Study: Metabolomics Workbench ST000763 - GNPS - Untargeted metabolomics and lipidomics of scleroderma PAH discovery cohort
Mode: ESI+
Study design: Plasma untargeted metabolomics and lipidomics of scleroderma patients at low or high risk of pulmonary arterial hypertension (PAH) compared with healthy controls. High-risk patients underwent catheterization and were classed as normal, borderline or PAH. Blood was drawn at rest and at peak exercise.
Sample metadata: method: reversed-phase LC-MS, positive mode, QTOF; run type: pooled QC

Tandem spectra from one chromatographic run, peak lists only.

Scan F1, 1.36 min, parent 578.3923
strong (>30%): 520.3390
medium (5-30%): 184.0734 502.3303 578.3920

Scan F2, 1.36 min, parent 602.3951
strong (>30%): 544.3393
medium (5-30%): 184.0723 602.3921
weak (<5%): 542.3115

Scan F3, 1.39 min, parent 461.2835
strong (>30%): 59.0634 461.2845
medium (5-30%): 249.1151 250.1160 416.2135
weak (<5%): 119.0872 133.0646 134.0693 310.1776 347.3189 384.1926 401.2389 420.1930 426.2392

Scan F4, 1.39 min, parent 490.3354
strong (>30%): 88.1138 490.3387

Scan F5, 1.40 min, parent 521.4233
strong (>30%): 184.0734 185.0766 503.3315
medium (5-30%): 104.1079 105.1112 125.0004

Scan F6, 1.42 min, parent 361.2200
strong (>30%): 129.0184 185.0816 259.1534
medium (5-30%): 111.0072 139.0022 157.0128 164.0806 189.1260 240.9861 287.1545
weak (<5%): 301.2019 326.2814

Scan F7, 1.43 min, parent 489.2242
strong (>30%): 489.2289
medium (5-30%): 59.0631 105.0705 249.1145 472.3043
weak (<5%): 119.0870 120.0874 209.1190 293.1000 321.2455 369.1755 375.1108 392.3532 416.2119 416.2348 429.1327 431.1764 471.3640

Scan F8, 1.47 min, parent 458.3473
strong (>30%): 315.1800 441.3190 458.3451
medium (5-30%): 119.0862 121.0666 133.0859 165.0912 247.2033 281.2474 291.2345 400.3335 400.3635 405.3328 423.3521 441.2181 441.3559
weak (<5%): 263.2354 395.3477

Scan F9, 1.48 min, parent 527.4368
strong (>30%): 527.4359
medium (5-30%): 59.0632 184.0778 219.1732 426.2327 510.3217
weak (<5%): 104.1085 124.9969 125.0695 125.1040 312.1252 342.1758 386.2867 484.2606 492.4386 497.7596 510.3733 510.4195

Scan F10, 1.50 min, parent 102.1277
strong (>30%): 60.0481 102.1293
medium (5-30%): 60.0845
weak (<5%): 58.0683

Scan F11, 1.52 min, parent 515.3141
strong (>30%): 515.3113
medium (5-30%): 104.1080 478.3332
weak (<5%): 100.1127 162.9449 240.0998 260.9252 313.2748 328.2137 330.2103 419.1873 431.1837 431.2029 462.3985 478.2690 485.7712 496.3449 498.4211

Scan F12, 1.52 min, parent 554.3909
strong (>30%): 496.3400
medium (5-30%): 184.0737 478.3300 554.3932

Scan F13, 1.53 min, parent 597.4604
strong (>30%): 496.3387
medium (5-30%): 184.0721 497.3396
weak (<5%): 104.1075 478.3352 535.2986

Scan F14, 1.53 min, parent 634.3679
strong (>30%): 617.1771 634.3771
medium (5-30%): 88.1145 184.0755 499.1481 546.3537 547.3408 547.3665 556.1373 572.1851 616.1777 617.4357
weak (<5%): 451.2981 496.3499 518.3040 561.1306 617.3011 617.4148

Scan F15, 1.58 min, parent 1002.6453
strong (>30%): 1002.6547
medium (5-30%): 496.3395 518.3208 534.2982 991.6668
weak (<5%): 459.2494 519.3218 616.1867 910.5444 992.6638

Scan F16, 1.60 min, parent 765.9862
strong (>30%): 518.3196
medium (5-30%): 459.2481 519.3239 765.9850

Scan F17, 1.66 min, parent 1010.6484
strong (>30%): 518.3209 544.3362
medium (5-30%): 459.2474 485.2658 496.3319 519.3218 520.3224 534.3010 545.3359 811.4802

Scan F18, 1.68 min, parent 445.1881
strong (>30%): 445.1917
medium (5-30%): 223.0525 279.1116 333.0628 335.1732 389.1281
weak (<5%): 57.0734 83.0508 147.1182 215.1460 239.0190 239.0667 241.0632 243.1765 271.2121 297.1306 385.2305 428.1960

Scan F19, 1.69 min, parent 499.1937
strong (>30%): 457.1537 499.1984
weak (<5%): 184.0733 250.9870 393.1820

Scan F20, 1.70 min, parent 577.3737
strong (>30%): 577.3818
medium (5-30%): 101.1084 229.0012 435.1672 436.1782 478.2223 521.3350 559.4792
weak (<5%): 59.0626 100.1137 147.1149 165.1254 463.3706 477.2184 541.4562 559.3657 559.4534 560.3171

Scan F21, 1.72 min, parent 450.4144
strong (>30%): 88.1134 450.4180
medium (5-30%): 433.1574 433.3356
weak (<5%): 59.0656 415.3220 433.2622

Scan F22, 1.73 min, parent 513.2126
strong (>30%): 457.1513 513.2121
medium (5-30%): 250.9834 327.1993 328.2020 496.3941

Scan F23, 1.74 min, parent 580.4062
strong (>30%): 522.3552
medium (5-30%): 184.0731 504.3434 580.4073

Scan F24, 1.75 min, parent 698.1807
strong (>30%): 638.1580 698.1764
medium (5-30%): 284.3314 521.1391 594.1686 656.1669

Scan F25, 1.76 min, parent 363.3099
strong (>30%): 195.1222 303.2167
medium (5-30%): 59.0636 84.0852 89.0622 133.0838 177.1137 251.0469 280.1841 281.1713 304.2316 346.0209
weak (<5%): 169.0934 242.9425 302.0261 303.1629

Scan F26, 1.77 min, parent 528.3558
strong (>30%): 469.2864 528.3620
medium (5-30%): 487.2014
weak (<5%): 104.1075 339.2901 425.2598 511.3700

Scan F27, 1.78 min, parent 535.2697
strong (>30%): 535.2704
medium (5-30%): 59.0634 119.0860 255.1577 518.2645
weak (<5%): 120.0908 264.1333 363.1702 384.1926 419.2185 435.1613 475.2636 475.2911 476.2285 499.3665 500.3790 517.3547 518.3881

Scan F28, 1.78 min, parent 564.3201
strong (>30%): 339.2500 340.2541 564.3196
medium (5-30%): 88.1134 119.0865 235.1483 279.1273 413.2012 435.1730 547.2663
weak (<5%): 100.1107 133.0630 248.1731 331.1449 465.2176 529.4242 547.3170 547.4421

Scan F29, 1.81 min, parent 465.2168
strong (>30%): 220.1252 235.1468 331.1469 465.2183
medium (5-30%): 119.0861 167.0612 197.0719 223.1479 225.0674 237.1644 259.0137 281.1111 313.1342 430.3350 447.3545 448.3515
weak (<5%): 213.0538 299.1188

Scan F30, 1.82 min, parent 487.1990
strong (>30%): 487.2001
medium (5-30%): 219.0536 353.1294
weak (<5%): 119.0824 157.0595 416.3571 424.3990 429.2381 434.3781 438.2403 451.3157 452.3891 469.3998 470.2610 470.3964
